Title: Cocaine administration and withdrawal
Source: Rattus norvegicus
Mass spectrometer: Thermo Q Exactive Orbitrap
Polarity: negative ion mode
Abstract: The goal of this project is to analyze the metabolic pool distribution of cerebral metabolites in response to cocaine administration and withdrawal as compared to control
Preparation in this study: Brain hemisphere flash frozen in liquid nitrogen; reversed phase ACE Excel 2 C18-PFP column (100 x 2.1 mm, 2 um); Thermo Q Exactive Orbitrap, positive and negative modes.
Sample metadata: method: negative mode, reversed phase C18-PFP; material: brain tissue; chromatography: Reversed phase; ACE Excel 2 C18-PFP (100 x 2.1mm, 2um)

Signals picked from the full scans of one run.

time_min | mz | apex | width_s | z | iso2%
3.06 | 818.7 | 1.2e4 | 3 | 1 | -
3.06 | 281.2 | 9.8e3 | 3 | - | -
3.06 | 737.0 | 8.5e3 | 1 | - | -
3.06 | 305.2 | 7.6e3 | 2 | - | -
3.06 | 938.1 | 6.5e3 | 3 | - | -
3.06 | 363.1 | 6.2e3 | 2 | - | -
3.06 | 842.1 | 6.1e3 | 3 | 1 | -
3.06 | 603.3 | 5.8e3 | 2 | - | -
3.07 | 553.1 | 2.1e4 | 2 | 1 | 24
3.07 | 558.3 | 1.3e4 | 3 | - | -
3.07 | 287.2 | 1.1e4 | 2 | - | -
3.07 | 489.8 | 7.8e3 | 1 | - | -
3.07 | 939.0 | 7.8e3 | 2 | - | -
3.08 | 971.2 | 6.0e3 | 2 | - | -
3.09 | 739.5 | 1.0e4 | 2 | - | -
3.10 | 889.2 | 2.3e4 | 3 | 1 | -
3.10 | 772.4 | 7.0e3 | 4 | - | -
3.11 | 666.7 | 3.1e4 | 3 | 1 | -
3.11 | 888.8 | 1.4e4 | 3 | - | -
3.11 | 328.0 | 1.0e4 | 3 | - | -
3.11 | 594.1 | 7.2e3 | 4 | - | -
3.11 | 300.2 | 7.0e3 | 3 | - | -
3.11 | 751.0 | 6.7e3 | 3 | - | -
3.11 | 433.4 | 5.8e3 | 2 | - | -
3.11 | 554.6 | 5.7e3 | 3 | - | -
3.11 | 896.7 | 5.6e3 | 5 | 1 | -
3.12 | 228.1 | 3.6e4 | 2 | - | -
3.12 | 998.7 | 2.9e4 | 2 | 1 | -
3.12 | 775.8 | 2.7e4 | 2 | 1 | -
3.12 | 627.8 | 2.3e4 | 2 | 1 | -
3.12 | 752.0 | 2.0e4 | 2 | 1 | -
3.12 | 755.9 | 1.4e4 | 2 | 1 | -
3.12 | 771.8 | 1.4e4 | 3 | - | -
3.12 | 229.2 | 1.3e4 | 3 | 1 | -
3.12 | 225.2 | 1.3e4 | 3 | - | -
3.12 | 789.0 | 1.0e4 | 2 | - | -
3.12 | 362.1 | 8.1e3 | 3 | - | -
3.12 | 468.4 | 7.4e3 | 3 | - | -
3.12 | 707.4 | 6.7e3 | 2 | - | -
3.12 | 914.0 | 6.5e3 | 2 | - | -
3.12 | 768.0 | 6.4e3 | 2 | - | -
3.12 | 190.1 | 6.3e3 | 2 | - | -
3.12 | 346.2 | 5.7e3 | 3 | - | -
3.12 | 773.8 | 2.5e4 | 2 | 1 | -
3.12 | 619.4 | 2.4e4 | 5 | 1 | 15
3.12 | 754.0 | 2.1e4 | 2 | 1 | -
3.12 | 630.0 | 1.9e4 | 4 | 1 | 29
3.12 | 996.7 | 1.9e4 | 3 | 1 | -
3.12 | 909.7 | 1.3e4 | 2 | - | -
3.12 | 789.9 | 1.3e4 | 3 | 1 | -
3.12 | 470.5 | 8.7e3 | 2 | - | -
3.12 | 858.3 | 8.0e3 | 3 | 1 | -
3.12 | 791.8 | 7.3e3 | 3 | - | -
3.12 | 750.1 | 6.5e3 | 3 | - | -
3.12 | 657.8 | 6.5e3 | 2 | - | -
3.12 | 740.2 | 6.4e3 | 5 | 1 | -
3.12 | 876.7 | 6.3e3 | 1 | - | -
3.12 | 696.4 | 6.1e3 | 2 | - | -
3.12 | 385.0 | 6.1e3 | 2 | - | -
3.12 | 585.4 | 6.0e3 | 3 | - | -
3.13 | 702.8 | 2.0e4 | 3 | 1 | -
3.13 | 701.8 | 1.4e4 | 4 | - | -
3.13 | 642.5 | 1.1e4 | 2 | 1 | -
3.13 | 562.3 | 7.8e3 | 3 | 1 | -
3.13 | 448.2 | 6.6e3 | 2 | 1 | -
3.13 | 367.3 | 6.1e3 | 2 | - | -
3.13 | 282.1 | 6.1e3 | 3 | - | -
3.13 | 632.9 | 6.1e3 | 4 | 1 | -
3.13 | 829.7 | 5.8e3 | 4 | - | -
3.13 | 740.9 | 5.8e3 | 5 | - | -
3.13 | 659.9 | 5.6e3 | 2 | - | -
3.13 | 213.2 | 5.5e3 | 20 | - | -
3.14 | 795.0 | 1.3e4 | 3 | 1 | -
3.14 | 793.9 | 9.3e3 | 4 | - | -
3.14 | 326.0 | 9.0e3 | 4 | - | -
3.14 | 550.3 | 8.6e3 | 2 | 1 | -
3.14 | 701.0 | 7.6e3 | 5 | - | -
3.14 | 527.0 | 7.4e3 | 4 | - | -
3.14 | 586.4 | 5.9e3 | 5 | - | -
3.15 | 458.1 | 1.8e4 | 4 | 1 | 16
3.15 | 995.1 | 1.8e4 | 2 | 1 | -
3.15 | 717.9 | 6.3e3 | 6 | - | -
3.15 | 489.3 | 5.5e3 | 2 | - | -
3.17 | 717.4 | 1.9e4 | 2 | - | -
3.17 | 956.7 | 7.3e3 | 3 | - | -
3.17 | 223.2 | 5.5e3 | 3 | - | -
3.18 | 878.4 | 2.3e4 | 3 | 1 | 13
3.18 | 957.1 | 8.4e3 | 4 | - | -
3.18 | 605.1 | 7.1e3 | 3 | 1 | -
3.18 | 361.2 | 6.4e3 | 4 | - | -
3.19 | 431.2 | 2.4e4 | 2 | 1 | 16
3.20 | 988.7 | 1.1e4 | 5 | 1 | -
3.20 | 537.4 | 5.7e3 | 2 | - | -
3.20 | 691.4 | 8.7e3 | 5 | 1 | -
3.20 | 885.5 | 6.7e3 | 3 | 1 | -
3.20 | 751.3 | 6.6e3 | 2 | - | -
3.20 | 887.8 | 5.8e3 | 2 | - | -
3.21 | 974.7 | 1.2e4 | 2 | 1 | -
3.21 | 739.9 | 1.1e4 | 2 | - | -
3.21 | 961.8 | 1.0e4 | 5 | - | -
